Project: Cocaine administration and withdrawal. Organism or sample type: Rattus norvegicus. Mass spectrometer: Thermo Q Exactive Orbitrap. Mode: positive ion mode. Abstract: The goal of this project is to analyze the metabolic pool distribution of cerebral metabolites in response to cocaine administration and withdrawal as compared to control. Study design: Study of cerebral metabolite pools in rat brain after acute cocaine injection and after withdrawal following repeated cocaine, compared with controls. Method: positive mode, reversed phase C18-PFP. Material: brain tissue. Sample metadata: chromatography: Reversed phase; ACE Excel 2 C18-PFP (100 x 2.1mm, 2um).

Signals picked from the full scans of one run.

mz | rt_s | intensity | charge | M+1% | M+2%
896.4 | 164 | 3.9e4 | 1 | 39 | -
555.5 | 164 | 3.7e4 | - | - | -
658.6 | 164 | 3.7e4 | - | - | -
527.2 | 164 | 3.7e4 | - | - | -
554.5 | 164 | 3.7e4 | - | - | -
704.1 | 164 | 3.4e4 | - | - | -
789.5 | 164 | 3.4e4 | - | - | -
659.8 | 164 | 3.0e4 | - | - | -
715.7 | 164 | 2.8e4 | - | - | -
864.5 | 164 | 2.8e4 | - | - | -
703.1 | 164 | 2.7e4 | - | - | -
708.7 | 164 | 2.7e4 | - | - | -
647.9 | 164 | 9.3e4 | 1 | 36 | -
865.7 | 164 | 8.4e4 | 1 | 34 | -
543.3 | 164 | 7.6e4 | 1 | 54 | 20
693.4 | 164 | 7.0e4 | 1 | 58 | -
741.3 | 164 | 7.0e4 | - | - | -
692.6 | 164 | 6.4e4 | - | - | -
672.3 | 164 | 6.0e4 | - | - | -
661.2 | 164 | 4.5e4 | - | - | -
457.3 | 164 | 4.1e4 | - | - | -
730.4 | 164 | 3.8e4 | - | - | -
556.1 | 164 | 3.4e4 | - | - | -
735.9 | 164 | 3.3e4 | - | - | -
845.5 | 164 | 3.2e4 | 1 | 62 | -
780.1 | 164 | 3.0e4 | - | - | -
553.5 | 164 | 2.9e4 | - | - | -
547.9 | 164 | 2.7e4 | - | - | -
836.6 | 164 | 1.0e5 | - | - | -
677.1 | 164 | 8.1e4 | 1 | 52 | -
561.9 | 164 | 6.3e4 | - | - | -
660.2 | 164 | 5.8e4 | - | - | -
536.1 | 164 | 4.9e4 | - | - | -
518.7 | 164 | 3.9e4 | 1 | 48 | -
716.8 | 164 | 3.6e4 | - | - | -
892.3 | 164 | 3.6e4 | 1 | 74 | -
613.6 | 164 | 3.3e4 | - | - | -
339.2 | 164 | 3.3e4 | - | - | -
799.9 | 164 | 3.0e4 | - | - | -
751.8 | 165 | 3.4e4 | - | - | -
238.2 | 165 | 1.1e5 | - | - | -
824.3 | 165 | 6.4e4 | - | - | -
618.6 | 165 | 6.0e4 | - | - | -
840.9 | 165 | 5.9e4 | 1 | 34 | -
240.2 | 165 | 4.7e4 | - | - | -
537.0 | 165 | 4.1e4 | - | - | -
239.2 | 165 | 3.2e4 | - | - | -
653.2 | 165 | 3.2e4 | - | - | -
744.0 | 165 | 3.0e4 | - | - | -
334.0 | 165 | 2.9e4 | - | - | -
566.6 | 165 | 2.7e4 | - | - | -
550.2 | 166 | 1.2e5 | 1 | 39 | -
825.2 | 166 | 5.5e4 | - | - | -
660.6 | 166 | 4.0e4 | - | - | -
94.2 | 166 | 2.6e4 | - | - | -
741.7 | 166 | 4.2e4 | - | - | -
719.9 | 166 | 4.0e4 | - | - | -
602.8 | 166 | 3.8e4 | - | - | -
624.5 | 166 | 3.4e4 | - | - | -
595.3 | 166 | 3.3e4 | - | - | -
92.5 | 166 | 2.9e4 | - | - | -
149.1 | 166 | 1.1e5 | - | - | -
178.1 | 166 | 8.0e4 | - | - | -
248.0 | 166 | 7.5e4 | - | - | -
986.5 | 166 | 7.2e4 | - | - | -
161.1 | 166 | 6.7e4 | - | - | -
837.5 | 166 | 6.0e4 | - | - | -
742.9 | 166 | 4.9e4 | - | - | -
733.0 | 166 | 4.6e4 | - | - | -
620.4 | 166 | 3.3e4 | - | - | -
632.4 | 166 | 3.0e4 | - | - | -
817.0 | 167 | 8.1e4 | - | - | -
612.9 | 167 | 7.6e4 | - | - | -
531.6 | 167 | 5.7e4 | - | - | -
619.6 | 167 | 4.9e4 | - | - | -
873.3 | 167 | 3.2e4 | - | - | -
914.1 | 167 | 3.2e4 | - | - | -
633.2 | 167 | 3.0e4 | - | - | -
803.6 | 167 | 8.8e4 | 1 | 29 | -
493.6 | 167 | 8.3e4 | 1 | 27 | -
751.0 | 167 | 5.5e4 | - | - | -
451.0 | 167 | 4.6e4 | 1 | 22 | -
600.7 | 167 | 4.5e4 | - | - | -
621.3 | 167 | 3.6e4 | - | - | -
819.3 | 167 | 3.5e4 | - | - | -
229.1 | 167 | 3.5e4 | - | - | -
643.3 | 167 | 3.4e4 | - | - | -
898.2 | 167 | 3.4e4 | - | - | -
926.7 | 167 | 3.3e4 | - | - | -
705.5 | 167 | 3.3e4 | - | - | -
731.3 | 167 | 3.2e4 | - | - | -
755.3 | 167 | 2.7e4 | - | - | -
492.2 | 168 | 9.3e4 | - | - | -
869.0 | 168 | 5.8e4 | - | - | -
371.2 | 168 | 5.3e4 | - | - | -
872.6 | 168 | 5.0e4 | - | - | -
881.9 | 168 | 4.6e4 | - | - | -
697.1 | 168 | 3.8e4 | - | - | -
393.4 | 168 | 3.8e4 | - | - | -
148.2 | 168 | 3.2e4 | - | - | -
